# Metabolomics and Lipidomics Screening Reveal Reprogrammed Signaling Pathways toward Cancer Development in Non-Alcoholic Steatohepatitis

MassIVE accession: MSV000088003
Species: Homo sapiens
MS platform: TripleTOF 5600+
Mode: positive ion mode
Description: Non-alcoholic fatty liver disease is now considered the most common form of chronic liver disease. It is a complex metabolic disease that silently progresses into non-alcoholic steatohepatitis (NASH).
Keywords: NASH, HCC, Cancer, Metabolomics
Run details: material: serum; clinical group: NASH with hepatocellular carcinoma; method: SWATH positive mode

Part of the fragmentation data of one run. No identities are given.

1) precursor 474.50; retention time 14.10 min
158.0798 7
201.1621 8
215.1776 7
321.2556 13
339.2669 27
340.2705 10
414.2973 100
415.3032 67
416.3073 18
432.3082 39
433.3138 23
450.3192 25
451.3239 14
472.3007 49

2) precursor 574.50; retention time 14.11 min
381.3052 24
454.2714 30
494.2801 26
510.2559 55
525.3361 23
526.2299 100
527.2404 23
553.2588 27
563.3227 44
565.3026 42
569.3171 45
570.3054 28
571.2602 24
571.3456 32

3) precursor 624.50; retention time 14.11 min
221.0830 32
299.1335 41
355.0671 100
356.0691 37
397.3095 29
415.3141 29
526.2365 52
601.2769 29
609.3232 35
610.1809 92
611.1843 72
612.1836 46
613.1808 31
614.2999 48

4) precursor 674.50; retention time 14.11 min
225.1946 24
414.3020 23
526.2255 100
527.2308 31
528.2216 23
652.3431 26
653.2858 23
655.2703 60
656.2786 31
657.3149 26
659.2289 43
660.1309 24
662.3991 24
671.2037 35

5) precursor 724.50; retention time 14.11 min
414.2910 33
447.2470 42
450.3195 47
472.2998 58
488.2699 100
526.2325 45
701.3883 43
703.2089 35
708.4165 39
711.3920 66
715.3422 30
716.0839 45
717.3510 42
720.4813 27

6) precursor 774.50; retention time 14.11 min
159.0937 46
447.2543 36
472.3009 55
488.2796 100
489.2802 36
526.2385 57
751.3360 31
754.4793 35
758.2239 57
759.2388 38
761.3657 40
765.3744 92
767.4441 31
769.4283 49

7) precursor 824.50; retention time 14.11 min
159.0921 18
355.2654 40
373.2760 64
414.2985 18
426.3171 31
431.2746 53
432.2914 27
488.2802 46
526.2334 23
799.5783 21
809.3998 20
812.4261 17
817.5798 100
818.5838 73

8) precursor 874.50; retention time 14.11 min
414.2981 69
415.3026 23
432.3083 80
433.3141 24
447.2497 34
448.2535 10
450.3193 75
451.3242 20
472.3015 28
488.2747 100
489.2787 35
490.2779 14
855.5369 13
858.6007 9

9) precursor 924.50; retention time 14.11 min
415.3033 15
432.3115 13
433.3147 14
450.3217 15
451.3247 11
472.3021 34
473.3058 13
488.2751 100
489.2803 45
490.2797 15
900.6407 26
901.6453 12
921.6190 19
922.6249 13

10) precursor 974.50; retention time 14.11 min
414.2963 23
416.2139 21
432.3093 21
450.3198 15
488.2747 23
510.2628 49
511.2593 22
526.2353 100
527.2327 29
528.2316 25
883.6442 19
959.5757 46
960.5779 41
963.6013 18

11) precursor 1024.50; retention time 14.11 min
414.3009 21
416.2126 36
488.2784 67
489.2836 23
526.2329 26
702.3459 18
1001.5356 26
1002.5601 15
1012.0770 17
1012.5961 20
1013.5033 100
1014.5180 54
1015.4908 55
1016.5128 25

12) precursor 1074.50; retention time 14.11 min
416.2125 79
488.2773 100
526.2394 50
1052.3988 44
1053.5516 52
1054.5726 55
1055.4650 89
1056.1722 48
1056.4747 76
1057.4666 69
1061.4901 61
1063.5513 51
1071.4655 79
1072.4838 88

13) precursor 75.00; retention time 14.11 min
51.0236 9
53.0023 17
53.0385 8
54.0019 5
54.0376 3
58.0256 5
59.0492 100
60.0815 6
61.0279 5
61.0405 4
65.0355 3
69.0438 9
70.0643 5
72.0812 6

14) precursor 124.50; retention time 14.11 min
55.0532 19
58.0630 57
59.0472 45
65.0364 40
67.0522 16
72.0780 17
73.0632 42
77.0365 17
91.0530 16
93.0563 21
107.0725 22
108.0772 22
118.0835 100
121.0240 22

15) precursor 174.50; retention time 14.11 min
65.0378 25
73.0631 22
91.0530 35
93.0664 27
105.0674 25
107.0792 22
135.0420 31
135.1041 26
149.0229 55
152.0607 24
153.0656 20
158.1534 100
162.1122 20
163.0358 21

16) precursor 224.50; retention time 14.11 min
77.0390 22
95.0858 27
133.1020 19
141.0017 22
149.0242 67
158.0283 20
159.0674 29
165.0549 25
175.1493 24
193.1611 22
205.1597 100
214.0919 26
217.1055 19
220.1820 43

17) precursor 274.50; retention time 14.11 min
57.0703 3
88.0761 2
106.0859 2
121.0286 4
149.0240 100
150.0278 11
161.0961 4
181.0883 5
201.0491 4
205.0852 6
251.1999 3
255.1743 2
256.2657 5
256.2999 3

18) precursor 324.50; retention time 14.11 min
159.1137 43
162.0544 48
171.1059 43
193.1103 39
240.2276 46
277.2107 72
283.1885 62
291.1936 39
293.2109 45
295.2265 41
300.3215 64
303.2252 41
318.2940 100
321.2544 74

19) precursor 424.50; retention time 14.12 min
158.0806 17
161.1320 12
175.1470 12
201.1637 24
215.1789 20
321.2576 40
339.2680 63
340.2699 19
355.2628 63
356.2657 20
373.2725 27
414.2981 100
415.3035 91
416.3106 27

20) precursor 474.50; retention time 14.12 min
158.0815 6
201.1646 8
215.1793 6
321.2581 14
339.2704 24
340.2732 8
414.3004 100
415.3068 68
416.3098 14
432.3121 40
433.3181 23
450.3231 23
451.3288 11
472.3051 65

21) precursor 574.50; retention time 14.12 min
363.2960 37
483.1175 26
510.2583 66
511.2775 44
512.2632 30
526.2331 100
527.2370 26
557.2830 39
557.3624 29
559.2819 44
565.3044 31
565.3902 28
568.2170 36
571.3420 28

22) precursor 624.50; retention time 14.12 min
221.0816 23
281.0497 19
299.1401 22
355.0685 77
415.3167 26
526.2292 38
527.2377 20
601.2637 33
607.2954 19
609.3257 33
610.1851 100
611.1766 69
612.1783 44
613.3068 37

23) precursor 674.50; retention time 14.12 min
225.1976 30
526.2323 100
527.2476 30
528.2330 35
651.3656 41
653.3464 48
655.2795 70
656.2883 28
657.3054 36
659.2418 28
662.3198 31
663.3091 27
671.2100 28
672.2160 31

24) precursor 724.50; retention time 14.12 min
447.2493 68
472.3074 92
488.2801 88
526.2319 83
703.3464 90
704.3203 59
705.3508 59
706.3736 59
707.3436 78
708.4275 62
711.4197 61
715.3452 100
717.3466 66
722.3610 75

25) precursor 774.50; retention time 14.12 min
120.0777 54
159.0881 49
472.3007 70
488.2751 95
526.2319 100
527.2363 45
735.4432 45
757.4207 51
758.2183 47
763.3860 49
764.3842 55
765.3793 88
767.3699 65
768.0251 48

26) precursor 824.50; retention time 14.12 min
120.0787 16
355.2633 36
373.2730 46
414.3018 16
431.2768 45
432.2917 22
472.3097 16
488.2782 44
526.2376 32
809.3867 39
816.4984 17
817.5815 100
818.5836 52
819.5901 20

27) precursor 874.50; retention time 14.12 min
414.2994 74
415.3035 27
432.3106 84
433.3155 25
447.2505 33
450.3221 76
451.3278 22
472.3051 29
473.3071 11
488.2772 100
489.2809 38
490.2772 16
855.5448 19
858.6126 11

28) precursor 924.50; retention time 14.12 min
414.3010 13
415.3043 11
432.3111 12
433.3147 12
450.3231 15
451.3249 11
472.3032 26
488.2770 100
489.2802 40
490.2805 18
900.6417 26
901.6470 12
921.6199 18
922.6199 12

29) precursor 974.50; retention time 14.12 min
414.2990 20
416.2148 20
432.3048 21
450.3211 15
488.2766 23
510.2582 49
511.2582 18
526.2333 100
527.2354 35
528.2263 19
702.3379 15
883.6422 14
959.5745 44
960.5740 32

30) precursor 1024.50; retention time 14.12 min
416.2133 66
488.2756 66
526.2384 30
987.0433 24
1001.5586 27
1002.5504 23
1009.5508 27
1013.5040 100
1014.5078 62
1015.5012 72
1016.4924 33
1016.7095 24
1017.4963 26
1018.5057 33

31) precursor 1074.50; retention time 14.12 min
414.2943 52
416.2129 79
488.2759 95
633.2464 49
1023.5756 51
1050.0526 43
1054.2521 52
1055.4462 45
1056.4836 42
1057.4855 42
1058.4353 53
1062.4763 48
1071.4514 100
1072.4741 63

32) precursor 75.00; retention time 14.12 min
50.0129 4
51.0224 4
53.0026 17
53.0375 12
55.0551 4
56.0554 4
58.0647 5
59.0504 100
60.0480 15
60.0813 7
61.0332 17
65.0376 9
69.0471 12
70.0649 12

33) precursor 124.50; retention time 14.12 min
58.0647 53
59.0490 66
59.0719 17
65.0378 35
72.0785 25
73.0638 53
77.0375 21
91.0524 16
92.0555 16
93.0570 17
117.0681 20
118.0864 100
121.0266 21
122.0968 32

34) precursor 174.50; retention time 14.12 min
73.0636 23
102.0897 19
117.0650 16
120.0797 15
127.0418 17
135.0453 27
135.1140 15
149.0223 60
150.0297 20
155.0847 16
156.0780 16
158.1532 100
163.0381 26
171.1416 16

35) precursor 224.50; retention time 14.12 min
55.0536 25
133.1022 25
141.0013 33
145.1002 20
149.0245 100
158.0275 23
159.0675 30
171.1029 20
175.1481 22
177.0583 25
193.1559 23
205.1588 68
214.0923 24
217.1081 24

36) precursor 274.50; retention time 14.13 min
57.0694 5
88.0749 3
121.0282 4
133.1004 2
149.0237 100
150.0262 13
181.0893 3
201.0457 4
205.0871 6
251.1989 2
254.2128 3
256.2645 7
256.2987 5
270.2833 3

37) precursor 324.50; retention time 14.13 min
85.0266 13
133.0965 14
162.0554 13
199.1648 12
256.2607 19
277.2173 18
284.1805 12
295.1293 12
311.1259 12
317.2275 12
318.2964 100
319.2334 13
319.3012 20
321.2597 28

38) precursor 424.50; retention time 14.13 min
158.0805 12
175.1464 10
201.1631 20
215.1780 17
321.2562 31
339.2665 53
340.2702 14
355.2620 63
356.2681 49
373.2731 29
374.2766 10
414.2978 100
415.3036 55
416.3114 25

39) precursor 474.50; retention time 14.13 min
201.1629 6
215.1786 6
321.2565 12
339.2679 22
340.2721 9
414.2980 100
415.3032 56
416.3066 14
432.3082 35
433.3145 22
434.3164 7
450.3195 22
451.3238 13
472.3011 33

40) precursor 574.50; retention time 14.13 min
363.2909 18
454.2686 23
483.1308 18
510.2582 71
511.2685 23
526.2367 100
559.3018 40
561.2955 30
563.2750 23
565.2989 26
568.2314 26
569.2548 17
571.2837 20
571.3242 20

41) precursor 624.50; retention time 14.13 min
221.0840 22
299.1374 25
355.0696 73
356.0724 23
397.3080 26
526.2343 40
527.2307 23
601.2787 22
610.1842 100
611.1860 73
612.1867 34
613.1827 22
613.2919 29
613.4000 24

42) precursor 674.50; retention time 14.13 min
429.0877 26
481.1383 20
526.2333 100
527.2400 27
528.2352 35
651.3586 49
654.3497 22
655.2717 79
656.2759 47
657.2894 32
658.1312 24
660.2876 20
664.1895 21
671.2170 35

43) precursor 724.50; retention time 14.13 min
472.3010 73
488.2734 48
510.2600 53
526.2324 78
528.2394 48
701.3519 100
703.2031 48
703.3422 54
705.3384 98
710.3698 54
711.4168 89
713.3566 70
721.3610 47
722.3608 61

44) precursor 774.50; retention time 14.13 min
447.2451 26
472.3034 43
488.2744 100
489.2722 38
510.2596 21
526.2273 34
754.4476 35
755.4421 29
758.2216 45
759.2226 29
760.2175 28
763.4062 25
765.3516 26
767.3948 26

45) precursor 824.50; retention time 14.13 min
120.0797 25
159.0884 21
355.2613 56
373.2720 59
431.2749 56
432.2813 20
488.2752 38
526.2341 20
800.5617 19
809.3839 34
815.4257 19
817.5758 100
818.5768 67
819.5785 28

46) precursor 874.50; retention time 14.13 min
414.2982 87
415.3034 32
432.3082 100
433.3131 29
447.2490 37
450.3204 88
451.3246 24
472.3026 38
473.3062 12
488.2755 99
489.2791 30
855.5390 22
856.5347 12
858.5944 12

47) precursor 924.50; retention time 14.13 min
414.3008 13
415.3032 14
432.3120 12
433.3146 13
450.3220 15
451.3257 12
472.3026 35
488.2770 100
489.2823 76
490.2806 20
900.6406 27
901.6431 12
921.6223 19
922.6219 15

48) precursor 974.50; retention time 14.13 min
414.3021 22
416.2141 28
432.3104 21
450.3210 19
488.2749 28
510.2589 54
511.2580 17
526.2325 100
527.2392 33
528.2319 27
883.6347 17
959.5641 44
960.5828 36
963.5836 26

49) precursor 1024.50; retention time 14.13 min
416.2134 73
488.2733 60
526.2325 33
590.1913 24
702.3451 34
1001.1542 27
1012.5378 39
1013.4979 100
1014.0686 29
1014.4884 77
1015.5013 80
1016.5030 40
1017.0851 27
1017.5491 27

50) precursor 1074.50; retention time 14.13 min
416.2113 79
488.2788 81
702.3382 33
1048.4293 37
1050.0410 34
1050.8964 38
1051.5348 42
1055.4841 65
1056.4806 47
1057.4908 44
1057.7186 36
1061.5144 36
1071.4502 100
1072.4529 86

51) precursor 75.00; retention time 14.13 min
51.0246 6
53.0022 19
53.0374 6
54.0375 5
59.0490 100
60.0460 6
61.0300 5
65.0381 5
67.0523 7
69.0455 12
70.0655 14
72.0431 6
72.0811 4
73.0640 7

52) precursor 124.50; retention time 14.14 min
57.0692 21
58.0651 59
59.0488 47
59.0720 32
65.0367 30
73.0645 25
77.0375 25
79.0548 16
91.0518 15
106.0617 14
108.0811 24
109.0081 18
118.0841 100
122.0955 25

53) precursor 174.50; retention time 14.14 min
55.0530 14
73.0653 18
91.0545 12
105.0700 14
107.0848 13
120.0821 12
135.0455 23
135.1050 17
149.0247 49
156.0915 13
158.1545 100
159.1532 14
162.1127 14
163.0392 12

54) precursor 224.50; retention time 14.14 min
55.0542 28
81.0695 24
93.0689 22
95.0850 23
119.0841 25
140.9987 31
149.0220 100
158.0269 28
159.0683 29
175.1458 29
177.1232 24
204.1273 21
205.1578 72
220.1807 29

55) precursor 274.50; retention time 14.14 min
57.0683 5
88.0745 3
121.0271 5
149.0219 100
150.0264 12
181.0842 2
201.0430 4
205.0868 6
255.2023 2
256.2628 8
256.2964 3
266.1480 2
267.1814 2
270.2752 4

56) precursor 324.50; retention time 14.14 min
85.0280 7
162.0538 8
245.1681 6
256.2621 22
257.2675 6
277.2139 9
283.1927 11
300.3174 6
305.1674 6
311.1239 8
318.2987 100
319.3037 15
321.1304 8
321.2579 18

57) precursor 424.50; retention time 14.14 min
158.0801 14
161.1314 11
175.1469 12
201.1625 22
215.1789 19
321.2564 35
339.2678 56
340.2729 17
355.2625 55
356.2664 20
373.2746 29
414.2992 100
415.3048 61
416.3132 29

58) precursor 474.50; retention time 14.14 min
158.0803 6
201.1626 7
321.2563 12
339.2684 23
340.2711 9
414.2986 100
415.3036 55
416.3090 14
432.3090 40
433.3143 22
434.3171 5
450.3207 24
451.3242 11
472.3031 60

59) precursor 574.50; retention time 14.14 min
510.2598 83
526.2380 100
527.2409 28
557.2816 27
559.2823 40
559.3589 27
561.3157 38
563.2017 28
564.3697 30
565.3134 45
567.2882 57
568.2395 26
569.3184 61
571.3416 50

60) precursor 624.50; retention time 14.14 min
221.0826 22
355.0692 77
356.0703 31
510.2610 23
526.2321 35
527.2435 22
528.2299 28
601.2792 29
609.3262 28
610.1816 100
610.3024 28
611.1852 56
612.1796 51
613.2995 56

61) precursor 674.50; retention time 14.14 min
429.0912 24
472.3013 34
526.2314 96
528.2382 26
651.3498 54
653.3473 54
654.3610 26
655.2881 100
656.2842 40
657.2871 46
658.1378 25
659.3668 26
665.3760 35
671.2172 41

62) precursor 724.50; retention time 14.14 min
472.3033 70
510.2660 43
526.2257 100
702.2053 42
703.3306 42
704.3647 53
705.3371 63
710.3992 47
711.4261 47
717.3663 50
718.3677 37
719.3071 40
721.3611 41
722.3681 52

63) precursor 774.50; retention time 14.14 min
472.2984 54
488.2738 94
510.2550 39
526.2295 44
758.2223 45
759.2168 33
759.2894 40
760.2296 39
760.4210 32
761.3983 40
764.3891 42
765.3917 100
766.4023 66
771.4387 37

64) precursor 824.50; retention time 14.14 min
120.0805 20
355.2596 35
373.2728 52
414.3015 17
426.3221 18
431.2750 49
432.2945 19
488.2771 48
526.2300 29
799.5665 19
800.5817 16
809.4104 22
817.5825 100
818.5964 56

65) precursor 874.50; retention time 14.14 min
414.2991 59
415.3020 22
432.3090 67
433.3146 19
447.2493 29
450.3201 67
451.3224 21
472.3029 28
473.3048 11
488.2760 100
489.2803 41
490.2792 19
855.5332 16
858.5992 11

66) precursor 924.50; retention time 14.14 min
414.3015 13
432.3128 14
450.3216 16
451.3257 14
472.3027 36
473.3061 14
488.2760 100
489.2797 42
490.2794 23
899.6389 14
900.6427 28
901.6443 13
921.6164 20
922.6227 14

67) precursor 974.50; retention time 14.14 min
414.2998 29
416.2105 26
432.3096 28
450.3159 27
488.2750 26
510.2542 46
526.2319 100
527.2331 37
528.2307 21
883.6479 27
959.5599 48
960.5757 30
963.5880 29
964.6050 32

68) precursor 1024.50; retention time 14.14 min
416.2114 60
488.2759 89
526.2347 29
590.1866 27
1001.5561 30
1008.5229 23
1009.5765 27
1011.8398 24
1013.5009 100
1014.5011 63
1015.4956 46
1016.4864 25
1017.4573 24
1018.3891 26

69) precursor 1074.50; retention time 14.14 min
416.2149 87
488.2767 100
526.2330 44
1053.7413 37
1054.1176 34
1055.5031 57
1055.8026 41
1055.9972 42
1056.7612 34
1057.5203 45
1058.6196 32
1061.4507 33
1071.4720 61
1072.4581 52

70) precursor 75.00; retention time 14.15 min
50.0137 3
53.0020 6
53.0378 15
55.0530 6
57.0592 3
57.0699 4
58.0620 7
59.0491 100
60.0802 5
65.0369 6
69.0420 16
70.0669 9
72.0783 7
73.0666 5

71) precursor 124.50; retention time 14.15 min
55.0544 24
58.0656 64
59.0504 47
65.0384 34
72.0819 28
73.0647 24
77.0389 32
107.0709 22
108.0828 20
109.0135 19
118.0877 100
121.0315 35
122.0424 24
122.0820 22

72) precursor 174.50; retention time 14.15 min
73.0632 22
91.0529 24
105.0693 27
121.0919 19
135.0441 29
135.0965 24
143.0852 20
149.0199 67
149.1168 21
158.1537 100
163.0365 26
163.1244 19
165.0814 25
170.0986 23

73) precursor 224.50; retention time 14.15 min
77.0378 27
95.0845 26
129.0663 24
140.9987 39
149.0220 100
158.0282 27
159.0648 40
175.1498 28
177.0572 26
193.1623 26
205.1587 100
214.0904 36
217.1067 29
220.1833 37

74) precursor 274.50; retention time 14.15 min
57.0687 4
107.0854 3
121.0260 5
133.0977 2
149.0214 100
150.0248 14
181.0836 3
201.0460 4
205.0871 7
254.2086 3
255.1673 2
256.2660 3
256.2985 4
259.2010 2

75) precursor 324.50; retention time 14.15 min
162.0536 6
256.2618 27
257.2668 7
269.1286 5
277.2166 11
283.1780 5
295.2304 9
301.1605 5
310.1815 5
317.2245 9
318.3002 100
319.3022 28
320.3026 5
321.2595 11

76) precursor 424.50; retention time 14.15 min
158.0792 13
175.1462 10
201.1626 18
215.1786 15
321.2563 29
339.2665 50
340.2710 13
355.2623 57
356.2670 21
373.2728 30
374.2762 11
414.2978 100
415.3033 56
416.3121 27

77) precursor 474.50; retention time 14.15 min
201.1622 8
215.1782 6
321.2555 12
339.2662 24
340.2703 8
414.2980 100
415.3031 61
416.3068 14
432.3085 42
433.3129 24
434.3179 5
450.3199 26
451.3247 14
472.3013 45

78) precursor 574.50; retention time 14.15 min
174.8871 26
363.2977 46
483.1246 27
510.2567 90
511.2635 49
526.2357 100
527.2426 41
554.2891 26
555.3921 26
557.2977 77
559.2903 47
563.2813 27
565.2903 28
569.3102 53

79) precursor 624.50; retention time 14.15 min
221.0835 20
299.1430 22
355.0713 78
510.2579 28
526.2346 33
601.2928 30
605.3333 25
609.3195 29
610.1873 100
611.1798 56
611.3334 23
612.1922 49
613.3073 46
614.3040 22

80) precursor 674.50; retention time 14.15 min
429.0915 21
430.0865 20
472.3113 22
526.2330 85
527.2380 21
651.3378 26
652.3698 20
653.3502 25
655.2753 100
656.2806 27
658.1387 35
659.2403 19
661.3118 30
664.3464 34

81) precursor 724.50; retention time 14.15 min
447.2475 64
472.3088 64
488.2785 75
510.2587 68
526.2319 68
527.2349 68
701.3813 83
703.3348 86
704.3441 100
705.3381 94
713.3137 83
718.3515 77
720.4301 60
721.3371 74

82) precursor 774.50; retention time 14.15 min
346.2414 42
472.3022 38
488.2823 100
489.2829 38
526.2368 40
752.4130 36
758.2155 63
759.2416 35
759.3782 33
760.2325 46
761.2432 39
763.4283 35
766.3289 38
772.4274 34

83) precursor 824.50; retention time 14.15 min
120.0807 25
355.2627 36
373.2747 54
431.2776 59
432.3017 24
488.2827 39
526.2275 27
801.5619 17
809.9918 20
811.3919 19
813.3723 17
817.5882 100
818.5790 58
821.4300 22

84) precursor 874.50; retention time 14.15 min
414.2994 73
415.3040 24
432.3104 81
433.3145 19
447.2492 36
448.2510 11
450.3199 72
451.3242 22
472.3034 32
488.2754 100
489.2810 32
490.2775 16
855.5359 21
856.5303 12

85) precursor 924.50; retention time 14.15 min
414.2989 15
415.3030 14
432.3085 12
433.3135 15
450.3199 15
472.3012 35
473.3044 13
488.2742 100
489.2774 68
490.2780 19
900.6372 27
901.6380 13
921.6157 21
922.6166 13

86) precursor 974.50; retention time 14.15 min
414.2991 25
416.2153 32
432.3111 26
450.3181 20
488.2796 25
510.2576 31
511.2645 18
526.2322 100
527.2377 29
883.6328 27
959.5729 40
960.5707 21
963.5822 24
964.5715 21

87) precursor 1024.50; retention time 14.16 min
248.1259 25
416.2182 54
488.2818 66
526.2413 34
590.1882 25
702.3417 38
1013.5018 100
1014.0028 31
1014.5121 63
1015.4643 24
1015.5307 37
1015.7646 28
1017.5223 25
1018.4904 44

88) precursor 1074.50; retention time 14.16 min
416.2157 100
488.2773 40
526.2331 34
702.3458 33
1051.6477 36
1052.4056 47
1053.5750 33
1054.5845 39
1055.9729 33
1056.5216 59
1059.4066 33
1065.5089 30
1071.4675 71
1072.4882 53

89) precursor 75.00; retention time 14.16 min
50.0132 2
53.0004 16
53.0374 6
56.0492 2
58.0277 3
58.0675 4
59.0485 100
60.0516 10
61.0354 16
63.9970 5
69.0421 28
70.0636 19
72.0410 2
73.0625 5

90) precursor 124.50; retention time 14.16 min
58.0647 52
59.0500 32
59.0721 16
65.0378 43
72.0802 22
73.0649 28
77.0380 23
79.0559 22
106.0623 21
114.0919 18
118.0865 100
121.0289 16
122.0684 17
122.0941 27

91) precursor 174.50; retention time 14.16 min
67.0538 18
69.0689 16
73.0629 23
93.0667 16
102.0895 20
107.0786 19
117.0688 16
130.0677 18
135.0460 28
135.1134 21
149.0226 73
158.1523 100
162.1150 20
163.0379 16
